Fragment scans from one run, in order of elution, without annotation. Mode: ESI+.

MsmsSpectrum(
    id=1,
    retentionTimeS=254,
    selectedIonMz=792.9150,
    mz_array=[126.0154,337.2541,355.2625,462.2690,463.2705,480.2743,481.1667,481.2840,482.2733,498.2899,499.2879,500.2781,516.3021,519.2344,520.2447,533.3087,534.3292,538.2838,539.2787,540.2881,554.2699],
    intensity_array=[6.03,7.59,5.53,15.36,9.16,100.00,2.45,19.91,15.06,17.97,2.49,2.74,6.29,3.97,4.73,4.01,3.42,25.39,6.12,3.08,3.50]
)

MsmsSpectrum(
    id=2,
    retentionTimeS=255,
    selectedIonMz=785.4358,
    mz_array=[126.0232,337.2490,355.2605,462.2640,463.2713,480.2755,481.2793,482.2799,483.2840,498.2863,499.2889,500.2899,502.2566,516.2984,517.2994,518.2939,520.2649,533.3203,534.3206,538.2787,539.2848,540.2800],
    intensity_array=[5.56,3.12,3.05,20.78,4.47,100.00,31.27,10.59,2.53,26.93,8.62,2.99,1.89,11.90,6.84,2.40,1.97,3.78,1.97,31.86,11.62,2.92]
)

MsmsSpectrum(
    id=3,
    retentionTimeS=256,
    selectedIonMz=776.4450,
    mz_array=[126.0219,337.2502,355.2601,462.2647,463.2681,464.2648,480.2755,481.2785,482.2762,483.2762,498.2868,499.2894,500.2885,516.2959,517.3005],
    intensity_array=[3.74,3.32,2.74,20.31,6.26,2.19,100.00,30.98,9.74,2.18,24.46,7.79,2.49,9.10,3.12]
)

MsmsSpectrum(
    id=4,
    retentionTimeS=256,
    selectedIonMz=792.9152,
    mz_array=[126.0204,337.2482,355.2591,462.2640,463.2727,480.2741,481.2740,482.2828,497.2596,498.2901,500.2861,516.2975,517.2971,533.3342,534.3287,538.2800,539.2749,540.2709,555.2772,556.2496],
    intensity_array=[4.50,3.35,5.69,27.81,2.75,100.00,40.23,6.42,4.13,26.05,3.85,21.01,8.67,7.53,4.86,35.96,20.14,2.71,2.89,2.71]
)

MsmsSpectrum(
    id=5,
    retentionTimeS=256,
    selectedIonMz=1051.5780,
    mz_array=[462.2651,463.2617,478.2568,480.2757,481.2794,482.2807,498.2859,499.2836,514.2863,516.2909,517.3022,518.3029,532.2903,533.3194,534.3212,538.2737,539.2807,540.2846,1031.5956,1032.5900,1033.5916,1034.6018],
    intensity_array=[15.04,5.91,4.88,100.00,36.65,10.30,40.84,5.65,5.46,35.57,9.64,9.42,14.31,20.02,4.80,43.77,12.36,3.92,67.29,52.15,16.69,8.29]
)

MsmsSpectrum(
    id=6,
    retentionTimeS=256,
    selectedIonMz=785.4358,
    mz_array=[126.0227,337.2553,355.2592,462.2641,463.2681,464.2672,480.2762,481.2802,482.2788,483.2830,498.2885,499.2896,500.2908,516.2964,517.3000,518.3022,520.2714,533.3201,534.3347,538.2784,539.2816,540.2833],
    intensity_array=[5.64,2.17,2.45,21.62,7.35,2.09,100.00,38.09,10.10,2.36,31.91,8.15,2.88,13.68,6.44,1.57,1.94,4.21,1.91,37.96,10.86,4.44]
)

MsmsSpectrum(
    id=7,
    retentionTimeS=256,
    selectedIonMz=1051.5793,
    mz_array=[462.2627,463.2659,480.2742,481.2787,482.2788,496.2758,498.2814,499.2851,500.2935,514.2851,516.2980,517.3046,518.3031,532.2928,533.3257,538.2770,539.2870,540.2818,1031.5885,1032.5946,1033.5940,1034.5898],
    intensity_array=[12.09,5.12,100.00,23.24,13.56,9.80,57.28,11.23,7.34,6.68,50.44,18.12,5.65,17.54,16.93,61.33,16.48,9.18,75.88,53.96,23.36,15.04]
)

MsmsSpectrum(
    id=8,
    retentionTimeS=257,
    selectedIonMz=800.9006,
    mz_array=[126.0233,337.2568,347.8597,355.2687,450.2646,462.2663,463.2699,464.2722,480.2769,481.2788,482.2788,483.2808,498.2069,498.2848,499.2890,501.2118,516.1859,516.2265,516.2929,536.2870,568.3465],
    intensity_array=[3.41,3.30,2.09,4.84,2.42,27.32,4.47,4.44,100.00,29.64,13.31,2.64,2.16,11.85,10.78,2.42,2.79,2.90,8.51,2.13,2.13]
)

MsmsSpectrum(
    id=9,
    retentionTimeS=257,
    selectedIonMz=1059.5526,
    mz_array=[462.2632,480.2761,481.2753,482.2919,498.2813,499.2899,515.2932,516.2899,533.3218,534.3236,538.2881,539.2785,1013.5385,1031.5334,1031.5889,1032.5958,1050.5394,1051.5326,1053.5958,1054.5992,1055.5652,1059.5670],
    intensity_array=[9.84,100.00,27.08,7.77,20.69,11.08,5.69,23.46,5.31,7.39,22.69,19.15,5.08,5.92,9.77,13.93,8.23,4.92,10.61,9.31,5.00,6.08]
)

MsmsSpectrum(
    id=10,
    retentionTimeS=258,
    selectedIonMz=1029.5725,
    mz_array=[126.0219,337.2507,355.2604,462.2651,463.2679,464.2661,480.2761,481.2791,482.2788,496.2711,498.2867,499.2896,500.2876,514.2816,516.2968,517.3000],
    intensity_array=[2.02,1.60,1.58,19.31,4.72,1.07,100.00,24.91,5.66,3.53,25.39,6.46,1.49,3.35,9.12,2.22]
)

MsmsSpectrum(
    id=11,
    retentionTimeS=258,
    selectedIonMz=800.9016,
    mz_array=[126.0265,337.2468,338.2607,352.1621,355.2617,356.2724,462.2651,463.2703,464.2663,480.2098,480.2722,481.2748,482.2674,498.2070,498.2868,499.2877,501.2871,517.2930,532.2842,534.1954,538.2783,540.2771],
    intensity_array=[6.08,5.17,4.50,3.64,6.61,3.83,41.33,9.10,6.27,4.84,100.00,39.04,8.04,3.59,22.71,10.01,5.84,6.18,4.26,5.41,3.93,4.84]
)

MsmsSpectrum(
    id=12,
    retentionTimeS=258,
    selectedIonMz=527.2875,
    mz_array=[126.0224,135.1199,148.0043,159.1160,208.0604,213.1591,335.2397,337.2496,355.2597,356.2593,460.2482,462.2652,463.2684,478.2546,480.2764,481.2774,482.2779,498.2727,502.2562,503.2686,520.2706,521.2736],
    intensity_array=[50.78,12.02,43.80,11.49,14.50,8.86,14.31,33.91,31.15,13.64,8.53,65.82,12.49,15.04,100.00,29.96,18.93,14.23,41.70,9.00,17.40,18.33]
)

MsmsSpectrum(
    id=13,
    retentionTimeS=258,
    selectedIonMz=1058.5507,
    mz_array=[478.2605,480.2775,481.2785,482.2786,496.2696,498.2830,499.2809,514.2935,516.2979,517.3079,533.3244,538.2816,539.2808,540.2778,1031.5922,1032.5922,1033.6042,1050.5521,1051.5586,1054.5653,1055.5706,1058.5637],
    intensity_array=[7.07,100.00,37.60,7.45,26.29,46.56,8.20,13.57,31.40,12.63,13.76,36.84,39.31,21.20,35.06,19.23,7.45,8.11,8.01,15.37,18.95,10.37]
)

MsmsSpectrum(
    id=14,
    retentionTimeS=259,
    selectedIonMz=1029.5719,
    mz_array=[126.0217,337.2505,355.2605,450.2637,462.2646,463.2676,464.2673,478.2584,480.2751,481.2779,482.2763,496.2709,497.2734,498.2850,499.2896,500.2894,514.2812,515.2812,516.2959,517.3004],
    intensity_array=[2.67,1.21,1.64,1.04,19.68,4.89,1.05,1.85,100.00,24.48,5.28,6.70,2.10,23.40,5.89,1.43,4.50,1.59,8.62,1.81]
)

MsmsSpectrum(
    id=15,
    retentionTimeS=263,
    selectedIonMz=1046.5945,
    mz_array=[462.2673,478.2557,480.2786,481.2748,496.2721,497.2681,498.2821,499.2824,514.2811,515.2839,516.2988,517.2994,531.3029,532.2964,533.3181,538.2756,539.2958,1029.5702,1030.5830,1031.5905,1032.5922,1033.5909],
    intensity_array=[15.28,19.73,100.00,20.98,60.01,26.88,36.94,12.82,36.50,14.65,61.43,18.81,31.76,31.86,32.15,22.53,12.52,16.64,17.07,91.26,46.95,13.01]
)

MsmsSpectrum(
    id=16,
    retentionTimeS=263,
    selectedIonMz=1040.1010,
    mz_array=[462.2664,480.2762,481.2808,482.2832,496.2703,497.2722,498.2856,499.2859,514.2786,516.2966,517.2994,531.3093,532.2960,533.3194,536.2604,538.2797,539.2852,1029.5692,1030.5836,1031.5945,1032.6006,1033.5917],
    intensity_array=[14.69,100.00,31.86,9.28,49.39,17.87,45.85,9.61,13.98,42.43,14.90,20.31,11.97,7.57,21.68,27.42,14.00,17.79,15.98,70.46,38.57,22.18]
)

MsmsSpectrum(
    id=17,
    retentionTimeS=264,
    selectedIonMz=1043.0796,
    mz_array=[462.2650,480.2738,481.2770,482.2751,496.2689,497.2756,498.2867,499.2882,514.2847,516.2990,517.2911,531.3068,532.2893,533.3391,536.2644,537.2729,538.2820,539.2863,1029.5684,1031.5894,1032.5945,1033.5917],
    intensity_array=[23.30,100.00,33.20,10.44,67.09,18.93,42.43,24.32,25.93,38.01,17.09,33.06,19.42,15.15,25.29,18.01,30.00,13.64,40.82,68.75,52.05,25.34]
)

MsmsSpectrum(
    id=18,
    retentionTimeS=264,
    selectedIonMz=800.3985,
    mz_array=[126.0206,355.2582,462.2688,463.2634,480.2728,481.2819,482.2748,496.2688,497.2764,498.2894,499.2699,514.2856,516.1815,516.3000,531.3124,533.3247,534.3276,536.2681,537.2775,538.2839,539.2759,793.3772],
    intensity_array=[8.39,8.06,15.58,7.39,100.00,42.02,6.46,39.14,8.33,25.63,10.72,5.99,8.45,5.59,8.39,5.53,5.66,10.78,10.25,20.10,6.32,5.66]
)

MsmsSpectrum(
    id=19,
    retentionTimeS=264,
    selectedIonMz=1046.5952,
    mz_array=[462.2681,480.2791,481.2827,496.2693,497.2755,498.2827,499.2919,514.2773,516.2967,517.3019,531.3080,532.3000,533.3180,534.3035,536.2599,538.2752,539.2787,1029.5779,1030.5842,1031.5996,1032.6000,1033.5988],
    intensity_array=[16.30,100.00,22.89,70.61,35.30,40.23,17.94,24.41,45.07,24.77,52.05,42.24,34.59,12.77,41.82,20.64,13.42,34.18,23.00,82.81,29.83,25.83]
)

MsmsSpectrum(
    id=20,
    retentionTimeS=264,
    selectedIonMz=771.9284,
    mz_array=[126.0218,337.2516,355.2574,371.2573,460.2513,462.2646,463.2688,464.2683,478.2586,479.2707,480.2765,481.2791,482.2791,496.2705,497.2717,498.2845,499.2875,500.2896,514.2798,515.2781,516.3000,517.3005],
    intensity_array=[3.40,1.86,2.28,1.54,1.33,23.50,8.08,1.68,4.07,1.56,100.00,25.59,8.38,32.59,8.14,29.13,6.98,1.78,4.01,1.81,9.48,2.74]
)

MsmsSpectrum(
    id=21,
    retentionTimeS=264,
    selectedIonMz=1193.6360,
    mz_array=[462.2649,463.2654,464.2609,480.2741,481.2794,482.2752,498.2893,499.2951,500.2971,516.2989,517.3027,518.2983,519.3186,589.3469,674.3123,678.3347],
    intensity_array=[29.32,10.03,10.39,53.52,10.47,5.37,88.18,24.39,6.07,100.00,27.73,7.39,5.98,5.55,6.87,6.60]
)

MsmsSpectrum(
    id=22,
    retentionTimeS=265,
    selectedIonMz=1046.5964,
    mz_array=[480.2701,481.2771,496.2684,497.2748,498.2823,514.2808,515.2784,516.2944,517.2919,518.2509,531.3046,532.3014,533.3259,536.2708,538.2751,1011.5624,1012.5781,1029.5636,1030.5709,1031.5863,1032.5925,1033.5759],
    intensity_array=[56.40,15.67,100.00,30.59,36.52,31.20,14.70,61.67,12.81,19.24,38.06,17.00,22.18,39.53,24.22,37.38,16.87,22.05,17.77,71.78,34.01,24.28]
)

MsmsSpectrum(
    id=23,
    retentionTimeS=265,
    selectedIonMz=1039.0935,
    mz_array=[480.2734,481.2804,482.2808,496.2706,497.2711,498.2835,499.2848,500.2897,514.2885,516.2970,517.3015,531.3026,532.3168,536.2619,537.2637,538.2778,1012.5878,1029.5756,1031.5837,1032.5966,1033.5896,1034.5959],
    intensity_array=[62.01,32.81,23.45,100.00,42.87,31.10,14.09,19.07,14.09,47.07,19.51,22.94,14.78,30.83,14.51,41.33,16.41,24.15,70.70,38.75,28.27,23.97]
)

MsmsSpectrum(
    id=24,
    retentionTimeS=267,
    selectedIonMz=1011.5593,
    mz_array=[126.0210,353.2457,460.2543,461.2579,462.2616,463.2654,464.2782,465.2884,478.2555,479.2704,480.2750,481.2792,482.2921,496.2689,497.2729,498.2784,499.2813,500.2851,514.2855,516.2947,884.5286,886.5417],
    intensity_array=[5.04,2.36,3.87,1.80,7.66,3.79,8.07,2.05,12.92,2.66,23.17,6.16,4.17,100.00,29.76,15.04,4.45,1.94,1.98,2.46,1.68,2.37]
)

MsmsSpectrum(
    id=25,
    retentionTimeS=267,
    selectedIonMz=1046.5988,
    mz_array=[460.2526,462.2687,478.2635,479.2572,480.2769,481.2788,482.2737,496.2704,497.2713,498.2768,499.2748,514.2839,515.2836,516.2975,518.2524,531.3082,533.3229,536.2648,538.2775,539.2798,991.5367,1011.5675],
    intensity_array=[3.31,5.13,8.61,5.19,42.70,13.40,4.94,100.00,31.03,22.19,5.58,13.78,3.47,6.77,15.66,4.00,3.84,15.91,12.68,4.98,3.84,5.61]
)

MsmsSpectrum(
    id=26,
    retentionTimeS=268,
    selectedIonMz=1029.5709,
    mz_array=[126.0211,355.2664,460.2459,461.2530,462.2649,463.2672,464.2765,478.2592,479.2621,480.2753,481.2798,482.2762,496.2717,497.2737,498.2820,499.2898,514.2812,515.2844,516.2961,538.2852,1011.5677,1012.5585],
    intensity_array=[3.36,1.73,3.52,1.75,10.77,3.55,4.28,13.01,2.80,38.35,10.39,3.31,100.00,28.15,18.29,3.95,4.37,1.90,4.30,1.89,3.20,1.35]
)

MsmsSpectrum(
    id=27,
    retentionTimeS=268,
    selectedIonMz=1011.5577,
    mz_array=[126.0226,353.2447,460.2488,462.2647,463.2652,464.2807,465.2918,478.2620,479.2654,480.2738,481.2792,482.2899,496.2700,497.2748,498.2805,499.2823,500.2425,514.2836,515.2852,516.2935,884.5369,886.5613],
    intensity_array=[8.04,2.14,5.37,8.18,2.60,17.79,2.01,20.34,6.79,28.10,3.98,5.24,100.00,27.54,14.88,3.56,1.71,2.23,1.67,1.41,2.11,1.63]
)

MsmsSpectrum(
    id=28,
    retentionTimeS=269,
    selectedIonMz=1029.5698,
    mz_array=[462.2654,463.2671,464.2769,478.2583,480.2765,481.2825,496.2700,497.2759,498.2852,499.2885,500.2924,514.2814,515.2820,516.2970,517.2997,518.2899,533.3254,1011.5656,1012.5718,1013.5657,1015.5917,1029.5806],
    intensity_array=[17.50,8.14,4.82,6.13,43.48,11.43,100.00,28.37,75.29,18.23,5.13,19.31,8.12,93.21,24.96,5.76,7.16,25.85,15.94,7.62,7.79,12.85]
)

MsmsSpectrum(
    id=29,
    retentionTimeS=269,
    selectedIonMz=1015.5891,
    mz_array=[126.0207,337.2501,460.2510,462.2650,463.2697,464.2784,465.2829,466.2782,478.2598,479.2664,480.2746,481.2799,482.2838,496.2719,497.2745,498.2851,499.2889,500.2877,514.2820,516.2985,517.2987,1015.5925],
    intensity_array=[7.57,9.31,9.86,87.21,28.91,60.06,18.90,4.57,19.48,9.50,100.00,31.91,16.93,71.88,27.88,71.92,23.55,10.51,8.49,26.34,9.69,4.13]
)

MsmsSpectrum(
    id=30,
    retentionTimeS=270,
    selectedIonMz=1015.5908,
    mz_array=[337.2509,460.2486,462.2651,463.2683,464.2763,465.2830,478.2598,479.2655,480.2755,481.2797,482.2837,483.2875,496.2712,497.2768,498.2868,499.2902,500.2886,514.2839,516.2977,517.3036,518.2941,1015.6011],
    intensity_array=[9.72,4.60,100.00,31.88,22.28,7.14,9.04,3.44,77.25,22.80,9.95,2.91,12.68,4.64,66.75,21.70,7.23,4.02,28.98,8.34,2.94,2.69]
)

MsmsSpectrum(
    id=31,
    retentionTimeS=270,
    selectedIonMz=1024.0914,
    mz_array=[462.2669,463.2697,464.2794,478.2576,480.2773,481.2840,496.2712,497.2687,498.2871,499.2896,500.2921,514.2762,516.2952,517.3029,518.3016,1011.5608,1013.5707,1014.5966,1015.5971,1016.5940,1017.5850,1018.5984],
    intensity_array=[23.63,7.66,6.34,5.45,46.09,12.32,23.86,6.34,69.87,19.92,9.86,8.15,100.00,23.22,8.22,4.81,8.81,4.92,32.03,19.60,9.99,6.90]
)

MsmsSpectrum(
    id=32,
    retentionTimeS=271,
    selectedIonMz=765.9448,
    mz_array=[337.2523,460.2482,462.2642,463.2668,464.2746,465.2834,478.2674,480.2748,481.2802,482.2832,483.2874,496.2705,498.2852,499.2913,500.2878,514.2764,516.2959,517.2968,518.2999,519.2981,522.2825,538.2844],
    intensity_array=[10.63,2.03,100.00,28.37,19.24,8.63,4.36,58.94,21.84,9.84,2.12,7.13,75.24,22.57,9.73,6.03,42.53,14.66,6.40,2.72,1.85,3.11]
)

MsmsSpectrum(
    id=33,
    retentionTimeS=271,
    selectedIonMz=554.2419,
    mz_array=[91.0521,127.0765,143.0877,148.0029,161.1340,175.1154,208.0680,253.1984,302.1394,320.2452,411.2338,413.2613,462.2608,464.2758,484.2470,518.2180,520.2766,521.2589,536.2409,537.2404,552.2197,554.2443],
    intensity_array=[3.87,4.03,4.67,12.24,4.40,4.40,8.48,5.26,4.35,3.92,3.97,5.26,4.94,4.14,8.92,5.00,8.86,7.09,14.17,8.65,6.66,100.00]
)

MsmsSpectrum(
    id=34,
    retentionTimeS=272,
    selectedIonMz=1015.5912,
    mz_array=[337.2497,338.2560,460.2486,462.2646,463.2676,464.2729,465.2755,478.2594,479.2659,480.2751,481.2775,482.2755,483.2769,496.2716,498.2852,499.2891,500.2899,514.2776,516.2961,517.2985,518.3018,1015.5916],
    intensity_array=[8.52,2.04,2.80,100.00,29.39,13.46,3.91,5.77,2.12,72.27,21.19,7.80,1.85,3.37,65.28,19.82,6.18,2.59,30.25,8.25,2.14,2.26]
)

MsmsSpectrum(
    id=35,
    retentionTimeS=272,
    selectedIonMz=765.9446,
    mz_array=[319.2473,337.2475,338.2533,460.2408,462.2642,463.2654,464.2749,465.2809,478.2601,480.2755,481.2791,482.2760,483.2737,496.2637,498.2855,499.2903,500.2942,501.2921,514.2814,516.2974,517.2996,518.3006],
    intensity_array=[1.38,9.83,2.13,1.45,100.00,27.08,16.02,4.50,5.00,66.26,21.83,6.99,1.83,2.06,65.87,20.64,6.34,2.08,1.46,39.38,11.52,3.79]
)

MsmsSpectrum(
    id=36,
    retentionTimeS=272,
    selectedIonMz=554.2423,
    mz_array=[128.0171,145.1033,147.9981,161.0941,166.0112,175.1055,184.0769,208.0614,214.1596,337.2475,401.2307,485.2467,500.2262,536.2416,537.2325,552.2053,552.3235,554.2444],
    intensity_array=[5.29,5.61,6.82,4.65,7.06,10.02,5.21,10.75,7.06,4.73,5.21,10.19,5.45,16.36,7.14,5.69,4.73,100.00]
)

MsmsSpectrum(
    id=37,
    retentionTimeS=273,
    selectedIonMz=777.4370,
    mz_array=[319.2417,337.2502,338.2561,462.2653,463.2689,464.2684,465.2688,480.2761,481.2792,482.2790,483.2775,498.2868,499.2900,500.2880,501.2871,516.2963,517.3010,518.2983,519.2979,538.2804,539.2837],
    intensity_array=[1.78,11.66,3.86,100.00,38.18,14.45,3.31,72.27,24.67,10.14,2.21,59.77,23.79,9.00,1.76,32.79,14.67,5.37,1.14,3.88,1.04]
)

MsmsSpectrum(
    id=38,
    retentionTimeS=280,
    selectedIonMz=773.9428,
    mz_array=[319.2367,337.2507,338.2534,462.2646,463.2679,464.2667,465.2652,480.2751,481.2787,482.2780,483.2744,498.2859,499.2891,500.2865,501.2920,516.2971,517.3005,518.2986,538.2772],
    intensity_array=[1.05,8.59,1.97,100.00,30.44,9.00,1.46,73.14,20.13,6.29,1.76,67.53,21.42,6.07,1.07,35.60,10.73,3.45,1.06]
)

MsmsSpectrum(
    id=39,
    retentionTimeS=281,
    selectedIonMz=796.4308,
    mz_array=[337.2516,462.2654,463.2673,464.2756,480.2768,481.2738,482.2753,498.2863,499.2945,502.2661,516.2994,517.2986,518.3016,520.2686,533.3220,534.3234,538.2794,539.2840,540.2840,551.1946,552.1972,560.2822],
    intensity_array=[6.69,98.44,28.88,11.50,67.53,16.46,7.23,67.87,25.76,7.23,50.15,28.25,8.62,7.34,21.41,13.09,100.00,27.15,14.12,8.33,4.86,5.30]
)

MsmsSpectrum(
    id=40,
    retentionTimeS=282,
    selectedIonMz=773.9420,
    mz_array=[319.2373,337.2511,338.2537,462.2639,463.2678,464.2661,465.2615,480.2744,481.2784,482.2752,483.2740,498.2853,499.2890,500.2856,501.2852,516.2950,517.2978,518.2944,538.2725],
    intensity_array=[1.10,9.11,2.14,100.00,28.12,8.33,1.60,72.90,23.00,7.43,1.16,66.11,19.79,5.34,1.23,34.50,8.36,3.42,1.79]
)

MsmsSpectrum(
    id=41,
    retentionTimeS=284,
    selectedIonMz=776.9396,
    mz_array=[319.2383,337.2506,338.2528,462.2639,463.2678,464.2659,465.2670,480.2746,481.2794,482.2795,483.2770,498.2846,499.2900,500.2884,516.2963,517.2966,518.2993,519.3008,538.2772],
    intensity_array=[1.43,11.69,2.61,100.00,33.01,10.41,2.23,65.92,22.80,6.43,1.25,56.15,20.23,5.68,30.37,11.72,3.76,1.02,3.36]
)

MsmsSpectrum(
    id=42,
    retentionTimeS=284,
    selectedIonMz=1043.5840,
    mz_array=[462.2635,463.2654,480.2784,481.2826,498.2863,499.2891,500.2919,516.2967,517.2962,518.2985,533.3251,534.3237,535.3250,538.2775,539.2861,1015.5931,1016.5991,1031.5905,1032.5950,1033.5901,1034.5961,1035.6085],
    intensity_array=[17.72,4.85,20.19,4.82,48.07,7.35,2.62,48.49,16.28,7.58,35.38,9.81,3.27,22.12,6.93,3.01,4.00,100.00,59.23,29.59,11.46,5.29]
)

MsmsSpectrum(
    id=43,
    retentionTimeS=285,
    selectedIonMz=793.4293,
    mz_array=[337.2502,338.2560,462.2655,463.2676,464.2668,480.2728,481.2796,482.2725,498.2865,499.2894,500.2860,516.2966,517.2974,520.2638,523.2845,533.3259,534.3326,538.2764,539.2889,540.2836,560.2546,561.2631],
    intensity_array=[12.77,3.43,45.02,20.94,14.04,64.89,21.98,7.65,67.82,17.02,10.83,42.82,16.24,9.03,4.33,24.23,5.56,100.00,20.23,8.70,5.60,3.70]
)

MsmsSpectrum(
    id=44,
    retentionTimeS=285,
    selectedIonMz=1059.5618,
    mz_array=[462.2650,480.2738,481.2777,498.2860,499.2884,516.2960,517.3091,518.3105,533.3228,534.3281,535.3168,538.2734,539.2783,540.2795,1031.5881,1032.5953,1033.5958,1048.5854,1048.6176,1053.5710,1054.5629,1055.6012],
    intensity_array=[22.86,34.89,8.09,67.77,25.90,76.95,14.65,7.79,100.00,11.90,5.92,15.88,13.89,6.68,80.18,39.45,28.91,5.51,6.57,20.86,13.31,6.98]
)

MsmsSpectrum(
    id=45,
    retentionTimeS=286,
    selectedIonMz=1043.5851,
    mz_array=[462.2631,463.2696,480.2739,481.2776,482.2865,498.2873,499.2883,500.2953,516.2975,517.3020,518.2923,533.3237,534.3315,538.2808,539.2849,1013.5795,1015.5920,1031.5923,1032.5973,1033.5966,1034.6021,1035.5574],
    intensity_array=[19.29,6.51,25.32,4.35,3.71,44.95,19.01,4.52,61.62,17.35,9.25,43.31,9.43,19.35,7.50,3.69,3.56,100.00,59.77,27.93,9.43,4.25]
)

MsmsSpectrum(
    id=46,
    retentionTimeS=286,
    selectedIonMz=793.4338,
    mz_array=[337.2524,462.2645,463.2656,464.2762,480.2221,480.2771,481.2819,482.2822,498.2856,499.2947,500.2865,516.2985,517.2994,518.2650,518.3146,520.2623,533.3249,534.3300,538.2788,539.2870,540.2849,541.2902],
    intensity_array=[12.07,56.69,25.46,8.03,5.13,65.48,23.29,9.72,77.29,33.08,10.49,39.45,18.79,4.50,4.09,8.03,35.40,5.36,100.00,25.88,14.58,4.17]
)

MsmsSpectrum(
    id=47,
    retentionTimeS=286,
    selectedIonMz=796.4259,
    mz_array=[337.2484,462.2632,463.2645,464.2682,480.2735,481.2873,498.2847,499.2762,499.3013,500.2932,500.3283,516.2936,517.3034,518.3140,520.2705,533.3187,534.3218,538.2792,539.2798,540.2814,541.2794,551.1974],
    intensity_array=[8.29,77.98,16.39,7.07,46.63,19.89,56.25,8.79,10.46,5.15,4.12,35.84,20.03,7.81,5.20,33.33,7.86,100.00,25.15,11.15,4.91,4.37]
)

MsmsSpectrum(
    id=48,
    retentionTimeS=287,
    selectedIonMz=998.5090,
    mz_array=[319.2424,337.2505,338.2502,462.2662,463.2695,464.2700,465.2684,480.2753,481.2804,482.2894,496.2664,498.2884,499.2904,500.2964,516.2974,517.3011,518.2974],
    intensity_array=[1.60,10.87,1.51,100.00,30.27,10.30,2.06,55.27,16.97,2.90,1.42,34.57,10.26,2.85,13.57,5.15,2.12]
)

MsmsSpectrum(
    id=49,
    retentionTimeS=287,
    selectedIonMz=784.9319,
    mz_array=[337.2480,338.2527,462.2655,463.2707,464.2691,465.2626,480.2735,481.2835,482.2846,498.2856,499.2931,500.2867,516.2961,517.3021,518.3047,520.2739,522.2741,538.1900,538.2783,539.2248,539.2796,540.2778],
    intensity_array=[4.69,3.79,76.32,15.11,7.20,3.54,37.99,8.00,6.28,59.52,10.74,5.00,35.01,6.50,4.02,4.05,3.89,3.89,100.00,4.97,29.32,7.65]
)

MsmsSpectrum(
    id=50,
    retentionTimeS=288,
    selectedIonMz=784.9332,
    mz_array=[337.2480,413.2636,462.2643,463.2725,464.2671,480.2763,481.2777,482.2691,498.2862,499.2830,500.2894,501.3031,502.2502,516.3002,517.3093,518.3029,520.2764,533.3221,538.2778,539.2818,540.2751,541.2845],
    intensity_array=[7.10,5.09,64.89,21.58,12.15,60.25,9.00,4.74,38.62,20.48,7.18,3.95,3.75,28.86,10.02,4.54,12.63,10.22,100.00,35.79,17.68,4.54]
)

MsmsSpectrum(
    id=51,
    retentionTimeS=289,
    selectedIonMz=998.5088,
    mz_array=[337.2553,338.2552,353.2343,462.2656,463.2673,464.2759,465.2749,480.2762,481.2798,482.2570,482.2852,495.7659,496.2556,498.2866,499.2872,500.2911,501.2325,516.2533,516.2970,517.2933,539.2789,644.3404],
    intensity_array=[10.49,5.25,4.47,100.00,44.17,15.91,5.36,55.32,16.52,12.09,12.98,4.64,6.52,59.77,11.27,6.79,4.09,4.31,30.81,9.50,5.96,5.52]
)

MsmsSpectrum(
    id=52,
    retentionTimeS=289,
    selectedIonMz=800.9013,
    mz_array=[337.2511,462.2662,463.2647,464.2789,480.2765,481.2784,482.2851,498.2864,499.2868,500.2862,516.1820,516.2940,517.2975,518.2888,533.3164,534.3268,535.3316,538.2773,539.2858,551.1865,552.2015,560.2574],
    intensity_array=[9.77,100.00,32.81,6.02,61.87,13.10,7.37,66.94,14.92,12.28,6.55,64.84,17.43,4.44,25.85,23.51,7.07,45.56,10.99,13.10,12.05,8.18]
)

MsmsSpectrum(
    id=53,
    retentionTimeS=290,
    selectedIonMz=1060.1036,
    mz_array=[462.2572,480.2718,498.2076,498.2878,499.2841,516.2977,517.3026,518.2983,533.3219,534.3224,535.3383,538.2820,539.2787,540.2867,1015.6096,1031.5042,1031.5931,1032.6013,1033.5865,1053.5646,1054.4714,1054.5856],
    intensity_array=[13.60,19.82,7.70,46.92,25.54,60.16,19.57,19.23,100.00,20.52,7.88,28.39,8.14,8.14,11.25,7.53,44.68,20.00,14.89,23.90,8.75,23.80]
)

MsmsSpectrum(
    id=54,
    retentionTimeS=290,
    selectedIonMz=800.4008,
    mz_array=[337.2521,462.2650,463.2736,464.2765,480.2234,480.2782,481.2739,482.1442,498.2840,499.2903,500.2986,516.2993,517.2967,518.2608,533.3224,534.3138,534.3469,538.2740,539.2906,540.2853,560.2535,572.2490],
    intensity_array=[11.68,100.00,17.05,23.00,5.87,55.96,16.26,5.37,82.62,22.20,12.46,49.93,26.07,7.23,42.63,6.59,6.16,26.37,13.39,9.24,10.39,6.23]
)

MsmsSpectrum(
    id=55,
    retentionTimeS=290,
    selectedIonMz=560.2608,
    mz_array=[107.0878,115.0561,149.9991,227.1758,230.1028,240.1489,243.1703,248.0949,262.0008,337.2636,354.1926,411.2843,441.0977,462.2693,516.1713,533.1911,554.2442,558.2327,560.2607],
    intensity_array=[4.21,4.35,4.64,8.27,4.35,5.15,5.01,6.09,4.21,4.43,5.51,5.44,4.43,7.04,5.01,5.08,9.65,12.19,100.00]
)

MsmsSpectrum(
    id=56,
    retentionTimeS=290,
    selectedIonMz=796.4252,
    mz_array=[337.2513,462.2656,463.2741,464.2657,480.2738,481.2746,482.2760,498.2864,499.2899,516.2955,517.3033,518.3087,520.2726,521.2723,533.3221,534.3192,538.2842,539.2839,540.2773,551.1854,560.2607,569.2456],
    intensity_array=[10.91,100.00,36.16,10.11,76.03,18.15,9.55,59.18,14.81,59.96,29.69,9.00,8.20,5.97,21.02,6.85,89.01,41.80,13.93,7.88,8.92,6.29]
)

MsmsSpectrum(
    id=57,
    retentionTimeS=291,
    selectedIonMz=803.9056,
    mz_array=[227.1392,462.2646,463.2669,464.2626,465.2831,480.2784,481.2839,498.2841,499.2904,500.2755,500.3125,516.2978,517.2974,518.3107,533.3220,534.3233,535.3193,537.2037,538.2849,539.2845,551.2029,560.2541],
    intensity_array=[9.08,100.00,37.74,12.61,10.14,66.94,14.82,53.71,19.14,8.29,7.76,69.68,11.64,13.40,37.38,12.88,8.73,7.50,64.36,22.05,9.88,7.76]
)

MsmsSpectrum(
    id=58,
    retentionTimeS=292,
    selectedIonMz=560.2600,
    mz_array=[99.0432,121.1017,148.0068,151.1124,201.1184,215.1944,227.1483,239.1806,248.0899,253.1894,270.0331,271.2075,337.2563,462.2645,463.2676,506.2235,507.2099,524.2482,554.2426,558.2416,560.2610],
    intensity_array=[5.66,4.92,5.51,4.54,5.29,5.29,4.92,4.54,4.62,4.69,4.40,5.29,15.87,6.85,12.89,6.56,5.36,5.22,11.85,7.08,100.00]
)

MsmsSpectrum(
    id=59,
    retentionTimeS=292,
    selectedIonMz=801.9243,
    mz_array=[462.2123,462.2642,463.2647,464.2741,480.2776,481.2786,482.2716,498.2867,499.2795,499.3121,516.3026,517.3109,518.2980,520.2594,533.3318,534.3283,538.2715,538.2948,539.2812,540.2997,551.1848,560.2686],
    intensity_array=[5.79,100.00,21.63,11.19,55.91,18.05,13.10,60.45,10.36,8.23,73.44,8.23,13.10,5.64,24.76,7.01,22.62,20.87,19.73,5.94,6.24,12.79]
)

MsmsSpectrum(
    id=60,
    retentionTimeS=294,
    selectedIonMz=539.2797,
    mz_array=[148.0035,149.0050,150.0012,225.1661,319.2349,320.2423,337.2440,359.2299,360.2363,377.2421,395.2544,396.2598,413.2664,414.2704,462.2675,484.2470,485.2492,486.2649,502.2565,503.2636,520.2649,521.2704],
    intensity_array=[100.00,6.07,4.49,3.02,3.06,2.56,4.21,10.61,4.03,5.44,26.54,8.83,30.44,7.36,4.13,36.52,12.25,2.69,16.60,6.88,4.61,2.81]
)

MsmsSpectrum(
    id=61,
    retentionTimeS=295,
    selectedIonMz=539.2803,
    mz_array=[133.1004,148.0039,149.0054,149.9995,159.1162,319.2447,337.2465,359.2310,377.2449,395.2550,396.2602,413.2637,414.2678,415.2695,465.2657,484.2484,485.2513,502.2591,503.2609,504.2630,520.2654,521.2750],
    intensity_array=[3.16,100.00,8.17,5.56,2.47,3.38,3.40,8.75,7.02,25.61,9.64,29.71,8.78,3.05,3.49,37.87,8.32,20.64,4.18,2.49,5.58,4.12]
)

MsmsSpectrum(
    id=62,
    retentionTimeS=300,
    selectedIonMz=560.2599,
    mz_array=[123.1175,126.0189,146.1024,148.0052,149.1274,150.0039,166.0986,175.1523,187.1475,212.1484,248.0942,251.1721,297.2086,327.2603,337.2510,379.2858,393.3233,436.3066,504.3043,505.1733,507.3026,560.2611],
    intensity_array=[10.46,9.52,5.87,10.71,9.10,5.78,5.53,6.63,5.44,6.88,8.16,6.63,6.46,6.81,6.38,6.72,5.95,6.81,10.80,5.95,7.74,100.00]
)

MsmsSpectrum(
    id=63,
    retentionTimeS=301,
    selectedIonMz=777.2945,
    mz_array=[98.0228,101.0738,120.0773,145.1027,159.0920,187.0732,187.1013,243.1125,285.1172,299.1366,300.1322,301.1177,303.1335,312.1148,462.2622,463.2711,480.2741,481.2691,494.2838,498.2864,520.2563,539.2772],
    intensity_array=[5.49,7.45,9.78,5.42,7.30,6.32,7.22,8.43,5.94,100.00,12.65,6.55,51.90,8.05,21.59,6.17,7.82,7.22,7.22,7.07,8.35,5.72]
)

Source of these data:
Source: Mus musculus
Acquired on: maXis 4G
Material: gallbladder
Treatment: vehicle
Extract: methanol-water (7:3)
Study: Bile acids gavage experiment
